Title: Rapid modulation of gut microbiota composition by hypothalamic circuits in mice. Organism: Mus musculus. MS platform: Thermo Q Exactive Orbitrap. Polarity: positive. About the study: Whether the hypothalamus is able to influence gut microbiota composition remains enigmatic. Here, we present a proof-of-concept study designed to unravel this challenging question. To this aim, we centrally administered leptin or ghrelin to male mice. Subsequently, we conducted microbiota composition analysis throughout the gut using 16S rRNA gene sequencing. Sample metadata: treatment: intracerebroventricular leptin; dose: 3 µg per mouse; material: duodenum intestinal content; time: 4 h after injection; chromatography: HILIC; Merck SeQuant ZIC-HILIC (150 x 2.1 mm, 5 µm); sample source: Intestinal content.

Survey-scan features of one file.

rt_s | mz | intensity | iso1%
295 | 269.1492 | 7.9e4 | -
295 | 691.5089 | 7.7e4 | -
295 | 527.3180 | 6.9e4 | -
295 | 458.2606 | 6.8e4 | -
295 | 188.0739 | 6.6e4 | -
295 | 109.1011 | 6.5e4 | -
295 | 714.5058 | 6.0e4 | -
295 | 208.1331 | 5.1e4 | -
295 | 484.2761 | 5.0e4 | -
295 | 365.2429 | 4.3e4 | -
298 | 358.3309 | 2.2e5 | -
298 | 259.2013 | 1.4e5 | -
298 | 100.1120 | 9.4e4 | -
298 | 470.2972 | 6.1e4 | -
298 | 156.1018 | 4.5e4 | -
301 | 180.1018 | 1.1e6 | 9
301 | 333.2168 | 3.5e5 | 21
301 | 120.0807 | 2.8e5 | -
301 | 432.3830 | 2.1e5 | 32
301 | 159.1238 | 9.0e4 | -
301 | 564.2665 | 5.9e4 | -
305 | 512.4673 | 2.3e5 | 43
305 | 293.1129 | 1.9e5 | -
305 | 208.0636 | 1.2e5 | -
305 | 558.2227 | 9.9e4 | -
305 | 610.3551 | 8.9e4 | -
305 | 136.1120 | 7.9e4 | -
305 | 401.2022 | 4.9e4 | -
305 | 656.3972 | 3.6e4 | -
308 | 482.4198 | 1.1e6 | 31
308 | 245.0765 | 8.2e5 | 9
308 | 113.0345 | 7.0e5 | -
308 | 484.4359 | 4.7e5 | -
308 | 476.3732 | 3.7e5 | -
308 | 154.0376 | 3.1e5 | -
308 | 110.0348 | 2.7e5 | -
308 | 541.1959 | 1.9e5 | 38
308 | 777.3945 | 1.8e5 | 47
308 | 456.2444 | 1.4e5 | -
308 | 170.0671 | 1.1e5 | -
